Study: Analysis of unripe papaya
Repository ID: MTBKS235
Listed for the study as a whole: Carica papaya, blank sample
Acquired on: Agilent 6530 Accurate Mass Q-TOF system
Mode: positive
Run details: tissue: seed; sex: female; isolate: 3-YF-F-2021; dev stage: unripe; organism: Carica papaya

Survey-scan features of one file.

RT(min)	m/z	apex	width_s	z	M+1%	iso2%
1.65	171.054	1.2e3	3	-	-	-
1.65	85.964	1.1e3	7	-	-	-
1.66	638.879	2.6e3	2	-	-	-
1.66	263.931	2.2e3	6	-	-	-
1.66	115.019	2.1e3	7	-	-	-
1.66	402.898	1.7e3	6	-	-	-
1.66	326.986	1.6e3	6	-	-	-
1.66	127.983	1.4e3	4	-	-	-
1.66	257.935	2.0e3	3	-	-	-
1.66	251.158	2.4e3	7	-	-	-
1.66	215.916	1.3e3	8	-	-	-
1.66	254.939	1.2e3	5	-	-	-
1.68	230.888	1.9e3	8	-	-	-
1.68	228.997	1.4e3	2	-	-	-
1.69	234.177	1.9e3	6	-	-	-
1.69	114.102	1.6e3	5	-	-	-
1.69	293.179	2.3e3	6	-	-	-
1.71	218.147	1.5e3	5	-	-	-
1.71	88.946	1.3e3	1	-	-	-
1.71	307.194	1.2e3	3	-	-	-
1.72	140.955	2.0e3	4	-	-	-
1.72	96.961	1.4e3	6	-	-	-
1.72	307.195	1.2e3	2	-	-	-
1.73	257.194	2.3e3	3	-	-	-
1.73	84.080	1.4e3	5	-	-	-
1.73	103.056	1.4e3	4	-	-	-
1.73	169.092	2.6e3	6	-	-	-
1.73	128.950	1.2e3	6	-	-	-
1.74	122.963	2.4e3	5	-	-	-
1.74	158.000	2.3e3	4	-	-	-
1.74	246.176	3.6e3	6	1	20	-
1.75	123.593	1.6e3	4	-	-	-
1.75	215.089	1.8e3	3	-	-	-
1.76	318.127	2.4e3	3	-	-	-
1.76	116.069	2.0e3	5	-	-	-
1.76	308.113	1.4e3	3	-	-	-
1.76	170.039	1.3e3	2	-	-	-
1.76	304.150	2.4e3	3	-	-	-
1.76	170.090	2.4e3	3	-	-	-
1.77	338.181	1.6e3	2	-	-	-
1.77	343.141	1.3e3	3	-	-	-
1.78	373.025	1.5e3	2	-	-	-
1.78	194.031	3.4e3	3	-	-	-
1.78	420.957	1.2e3	1	-	-	-
1.78	390.942	1.7e3	3	-	-	-
1.78	399.907	1.3e3	2	-	-	-
1.79	223.022	3.6e3	3	-	-	-
1.79	336.841	3.0e3	4	-	-	-
1.79	236.902	2.7e3	4	-	-	-
1.79	202.028	2.0e3	4	-	-	-
1.79	488.783	3.3e3	4	1	28	69
1.79	352.814	2.1e3	3	-	-	-
1.80	670.831	1.9e3	3	-	-	-
1.80	658.706	1.2e3	3	-	-	-
1.80	265.108	3.6e3	6	-	-	-
1.80	418.949	3.3e3	3	-	-	-
1.80	334.989	3.1e3	3	-	-	-
1.80	322.861	3.0e3	4	1	22	25
1.80	572.745	2.9e3	3	-	-	-
1.80	315.947	2.3e3	3	-	-	-
1.80	190.909	1.8e3	3	-	-	-
1.80	586.870	1.8e3	3	-	-	-
1.80	357.245	1.7e3	5	-	-	-
1.80	302.061	1.6e3	5	-	-	-
1.80	420.805	1.4e3	3	-	-	-
1.80	651.793	1.4e3	3	-	-	-
1.80	740.663	1.1e3	2	-	-	-
1.80	358.831	3.2e3	3	-	-	-
1.80	444.789	2.0e3	3	-	-	-
1.80	656.706	1.8e3	3	-	-	-
1.80	574.744	1.5e3	4	-	-	-
1.80	360.825	1.3e3	3	-	-	-
1.80	406.821	1.3e3	3	-	-	-
1.80	548.720	1.2e3	2	-	-	-
1.81	610.712	2.9e3	3	-	-	-
1.81	694.675	2.6e3	2	-	-	-
1.81	404.824	2.5e3	4	-	-	-
1.81	714.648	1.9e3	2	-	-	-
1.81	778.636	1.8e3	3	-	-	-
1.81	780.633	1.4e3	2	-	-	-
1.81	862.608	1.3e3	2	-	-	-
1.81	946.556	1.2e3	2	-	-	-
1.81	311.075	1.2e3	4	-	-	-
1.81	376.803	3.4e3	3	-	-	-
1.81	462.763	2.8e3	3	-	-	-
1.81	1048.500	2.4e3	2	-	-	-
1.81	1132.455	2.1e3	1	-	-	-
1.81	253.027	2.0e3	3	-	-	-
1.81	219.043	1.8e3	2	-	-	-
1.81	1046.493	1.8e3	2	-	-	-
1.81	862.595	1.7e3	3	-	-	-
1.81	502.909	1.6e3	3	-	-	-
1.81	696.670	1.2e3	3	-	-	-
1.81	948.565	1.1e3	2	-	-	-
1.82	962.532	3.1e3	2	1	41	103
1.82	612.709	1.7e3	2	-	-	-
1.83	614.792	1.2e3	2	-	-	-
1.83	612.797	3.0e3	2	-	-	-
1.83	444.876	2.2e3	1	-	-	-
1.83	220.040	2.1e3	4	-	-	-
1.83	574.827	1.3e3	1	-	-	-
1.83	349.880	1.2e3	1	-	-	-
1.83	202.035	1.1e3	3	-	-	-
1.83	632.772	2.1e3	2	-	-	-
1.83	528.834	2.1e3	1	-	-	-
1.83	642.796	2.1e3	1	-	-	-
1.83	360.916	1.9e3	2	-	-	-
1.83	558.832	1.9e3	1	-	-	-
1.83	798.778	1.4e3	1	-	-	-
1.84	181.960	2.8e3	2	-	-	-
1.84	614.880	1.6e3	1	-	-	-
1.84	406.911	1.6e3	2	-	-	-
1.84	151.949	1.2e3	2	-	-	-
1.84	464.937	3.4e3	1	-	-	-
1.84	560.912	3.0e3	1	-	-	-
1.84	728.838	1.9e3	1	-	-	-
1.84	265.044	1.7e3	2	-	-	-
1.84	421.037	1.7e3	1	-	-	-
1.84	492.962	1.4e3	1	-	-	-
1.84	530.926	1.4e3	1	-	-	-
1.84	238.988	1.3e3	2	-	-	-
1.84	322.955	1.2e3	3	-	-	-
1.84	259.985	1.2e3	1	-	-	-
1.85	351.968	3.0e3	2	-	-	-
1.85	634.943	1.8e3	1	-	-	-
1.85	478.955	1.3e3	1	-	-	-
1.85	521.974	1.3e3	1	-	-	-
1.85	363.005	3.4e3	2	-	-	-
1.85	720.995	3.3e3	1	-	-	-
1.85	577.019	2.8e3	1	-	-	-
1.85	533.015	2.1e3	1	-	-	-
1.85	735.008	2.1e3	1	-	-	-
1.85	336.946	2.0e3	2	-	-	-
1.85	747.022	1.9e3	1	-	-	-
1.85	383.078	1.9e3	3	-	-	-
1.85	550.097	1.3e3	2	-	-	-
1.85	341.024	3.0e3	1	-	-	-
1.85	679.066	2.6e3	1	1	39	-
1.85	541.027	2.1e3	1	-	-	-
1.85	452.910	2.1e3	2	-	-	-
1.85	622.924	2.0e3	2	-	-	-
1.85	665.055	2.0e3	1	1	42	57
1.85	407.011	1.7e3	2	-	-	-
1.85	903.019	1.6e3	1	-	-	-
1.85	551.082	1.6e3	2	-	-	-
1.85	624.921	1.6e3	1	-	-	-
1.85	382.978	1.5e3	1	-	-	-
1.85	711.030	1.5e3	1	-	-	-
1.85	454.908	1.3e3	1	-	-	-
1.85	636.941	1.3e3	1	-	-	-
1.86	509.061	2.0e3	1	-	-	-
1.86	168.006	1.9e3	2	-	-	-
1.86	373.022	1.4e3	2	-	-	-
1.86	339.052	3.3e3	2	1	19	-
1.86	371.020	3.1e3	2	-	-	-
1.86	201.033	2.9e3	3	-	-	-
1.86	355.038	2.4e3	2	-	-	-
1.86	298.991	2.2e3	3	-	-	-
1.86	144.064	1.8e3	4	-	-	-
1.86	326.121	1.6e3	3	-	-	-
1.86	323.142	1.3e3	3	-	-	-
1.87	334.067	2.1e3	4	-	-	-
1.87	337.170	1.8e3	1	-	-	-
1.87	312.130	1.3e3	8	-	-	-
1.87	186.033	3.5e3	3	-	-	-
1.87	169.055	2.5e3	3	-	-	-
1.87	318.026	1.3e3	5	-	-	-
1.88	385.050	1.4e3	2	-	-	-
1.88	203.100	1.3e3	2	-	-	-
1.88	220.080	3.4e3	8	-	-	-
1.88	302.098	2.0e3	5	-	-	-
1.88	251.117	1.6e3	3	-	-	-
1.88	265.115	2.4e3	2	-	-	-
1.88	251.121	1.4e3	2	-	-	-
1.89	317.083	2.8e3	3	-	-	-
1.89	303.076	2.7e3	2	-	-	-
1.89	70.029	2.5e3	6	-	-	-
1.89	465.111	2.4e3	5	-	-	-
1.89	455.117	1.7e3	4	-	-	-
1.89	216.062	1.4e3	5	-	-	-
1.89	98.023	1.4e3	6	-	-	-
1.89	631.154	1.2e3	4	-	-	-
1.89	124.999	1.2e3	5	-	-	-
1.89	115.049	1.2e3	5	-	-	-
1.89	434.149	2.8e3	5	-	-	-
1.89	238.088	1.8e3	8	-	-	-
1.89	561.128	1.2e3	4	-	-	-
1.89	472.161	1.2e3	4	-	-	-
1.90	479.121	2.8e3	4	-	-	-
1.90	278.104	2.3e3	2	-	-	-
1.90	127.028	1.2e3	5	-	-	-
1.90	450.126	1.3e3	3	-	-	-
1.90	461.178	2.4e3	4	-	-	-
1.90	331.090	1.8e3	4	-	-	-
1.91	413.088	2.8e3	3	1	26	-
1.91	407.105	1.4e3	2	-	-	-
1.91	163.074	1.3e3	2	-	-	-
1.91	651.236	2.8e3	6	-	-	-
1.91	250.090	2.8e3	7	-	-	-
1.91	211.069	2.1e3	6	-	-	-
